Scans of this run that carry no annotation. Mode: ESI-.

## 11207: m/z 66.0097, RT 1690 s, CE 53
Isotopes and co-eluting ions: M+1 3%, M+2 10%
major, >33%: m/z 66.010
minor, <8%: m/z 51.116,52.725,53.136

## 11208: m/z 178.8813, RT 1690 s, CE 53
major, >33%: m/z 57.119,57.975,72.910,78.132,88.891,137.705,147.486

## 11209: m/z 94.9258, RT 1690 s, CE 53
major, >33%: m/z 50.426,52.583,58.457,61.702,65.331,70.998,77.217

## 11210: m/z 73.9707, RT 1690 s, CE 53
major, >33%: m/z 55.511,55.584,56.108,58.008,68.329

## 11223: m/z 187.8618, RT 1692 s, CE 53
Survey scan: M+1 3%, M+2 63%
major, >33%: m/z 61.988,141.869,159.880
moderate, 8-33%: m/z 187.862
minor, <8%: m/z 53.038,91.975,99.934,106.978,147.002

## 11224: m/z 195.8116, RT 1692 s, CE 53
major, >33%: m/z 160.843,195.811
minor, <8%: m/z 125.873

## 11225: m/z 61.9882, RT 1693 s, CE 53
major, >33%: m/z 61.988

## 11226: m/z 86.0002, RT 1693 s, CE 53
major, >33%: m/z 86.000
moderate, 8-33%: m/z 58.626,61.154,61.712,64.170,71.631

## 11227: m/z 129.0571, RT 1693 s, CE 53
major, >33%: m/z 84.944,124.388
moderate, 8-33%: m/z 67.014,81.715,100.078,101.579,104.413

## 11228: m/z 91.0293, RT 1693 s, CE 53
major, >33%: m/z 51.273,51.485,54.658,55.256,61.215,65.040,72.936

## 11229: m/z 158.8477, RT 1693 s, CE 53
major, >33%: m/z 53.128,55.273,62.909,83.616,104.639,109.389,137.183,142.650,158.848

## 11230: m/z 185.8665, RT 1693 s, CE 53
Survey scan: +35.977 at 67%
major, >33%: m/z 50.333,57.976,61.573,76.267,108.414,118.438,161.786

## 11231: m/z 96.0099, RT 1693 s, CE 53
major, >33%: m/z 61.263,68.014

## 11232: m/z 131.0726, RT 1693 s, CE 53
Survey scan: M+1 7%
major, >33%: m/z 89.371,114.458

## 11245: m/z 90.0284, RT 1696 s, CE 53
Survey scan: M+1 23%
major, >33%: m/z 90.028
moderate, 8-33%: m/z 85.890
minor, <8%: m/z 51.908

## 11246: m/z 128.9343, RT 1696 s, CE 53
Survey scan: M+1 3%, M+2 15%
major, >33%: m/z 52.501,84.944,95.602,121.478,122.139,122.194,126.196
moderate, 8-33%: m/z 56.109,58.913

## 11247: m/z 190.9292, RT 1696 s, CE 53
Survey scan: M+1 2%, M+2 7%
major, >33%: m/z 53.254,54.154,60.749,69.149,73.201,73.396,73.808,79.563,89.193,90.984,95.043,97.698,102.950,152.392

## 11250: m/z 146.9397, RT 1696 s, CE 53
major, >33%: m/z 61.988
minor, <8%: m/z 61.252,69.472,83.204,87.636,95.001,112.912

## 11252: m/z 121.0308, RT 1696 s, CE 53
major, >33%: m/z 121.031
moderate, 8-33%: m/z 51.537,54.320,56.655,59.115,84.879

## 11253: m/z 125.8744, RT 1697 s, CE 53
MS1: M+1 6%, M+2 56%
major, >33%: m/z 51.995,89.320,91.435

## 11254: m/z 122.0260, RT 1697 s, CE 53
major, >33%: m/z 61.988
moderate, 8-33%: m/z 71.941,78.938,104.016

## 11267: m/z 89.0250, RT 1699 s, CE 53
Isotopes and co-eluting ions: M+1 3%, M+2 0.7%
major, >33%: m/z 89.025
minor, <8%: m/z 71.014,87.009

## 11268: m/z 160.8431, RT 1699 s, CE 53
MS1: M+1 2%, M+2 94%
major, >33%: m/z 160.843
minor, <8%: m/z 51.039,77.095,110.668

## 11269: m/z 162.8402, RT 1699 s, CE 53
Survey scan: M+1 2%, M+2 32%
major, >33%: m/z 162.840
minor, <8%: m/z 50.649,58.626,60.407,79.128,86.823,95.824,106.542,111.274

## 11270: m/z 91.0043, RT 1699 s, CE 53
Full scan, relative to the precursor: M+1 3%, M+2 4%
major, >33%: m/z 64.597

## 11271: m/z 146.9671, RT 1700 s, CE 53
major, >33%: m/z 61.988
minor, <8%: m/z 68.547,85.878,89.025,90.521

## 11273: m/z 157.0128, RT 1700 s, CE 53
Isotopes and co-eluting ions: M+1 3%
major, >33%: m/z 77.055,86.951,89.025,113.040,113.049

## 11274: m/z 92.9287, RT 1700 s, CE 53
major, >33%: m/z 55.956,64.058,65.015,83.060

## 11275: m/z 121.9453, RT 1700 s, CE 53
major, >33%: m/z 61.988
moderate, 8-33%: m/z 74.108,111.281

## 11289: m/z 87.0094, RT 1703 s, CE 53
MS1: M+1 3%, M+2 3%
major, >33%: m/z 84.369,87.009

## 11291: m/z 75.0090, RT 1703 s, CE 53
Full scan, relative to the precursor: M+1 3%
major, >33%: m/z 75.009
moderate, 8-33%: m/z 50.212,50.612,51.481,53.330,54.297,54.811,59.847

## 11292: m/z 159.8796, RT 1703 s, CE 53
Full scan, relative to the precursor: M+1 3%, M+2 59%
major, >33%: m/z 51.474,61.597,64.684,65.213,67.113,70.482,72.830,141.869,159.881

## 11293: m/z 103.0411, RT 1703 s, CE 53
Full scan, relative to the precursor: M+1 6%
major, >33%: m/z 51.518,64.440,73.177

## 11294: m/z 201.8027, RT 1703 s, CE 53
major, >33%: m/z 56.994,65.943,164.837,193.189

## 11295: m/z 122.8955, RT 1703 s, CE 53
major, >33%: m/z 70.616,91.974,112.814

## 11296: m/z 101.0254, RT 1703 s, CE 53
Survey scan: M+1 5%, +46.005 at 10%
major, >33%: m/z 58.871,59.883,68.486,68.945

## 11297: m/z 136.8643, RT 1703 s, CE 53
major, >33%: m/z 57.923,93.035,136.864

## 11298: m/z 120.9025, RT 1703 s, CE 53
major, >33%: m/z 50.540,57.307,60.650,62.968,65.826,85.445,100.777,109.065

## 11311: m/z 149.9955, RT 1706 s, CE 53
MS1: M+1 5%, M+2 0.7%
major, >33%: m/z 69.032,106.006,149.996
moderate, 8-33%: m/z 70.050

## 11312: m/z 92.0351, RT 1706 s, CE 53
major, >33%: m/z 92.035
moderate, 8-33%: m/z 53.134,55.024,55.153,56.817,58.113,59.240,79.529,84.578,87.000

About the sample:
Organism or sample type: Rattus norvegicus
MS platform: Thermo Q Exactive Orbitrap
Material: serum
Treatment: vehicle (saline)
Health: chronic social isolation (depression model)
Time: 3 weeks treatment
Sample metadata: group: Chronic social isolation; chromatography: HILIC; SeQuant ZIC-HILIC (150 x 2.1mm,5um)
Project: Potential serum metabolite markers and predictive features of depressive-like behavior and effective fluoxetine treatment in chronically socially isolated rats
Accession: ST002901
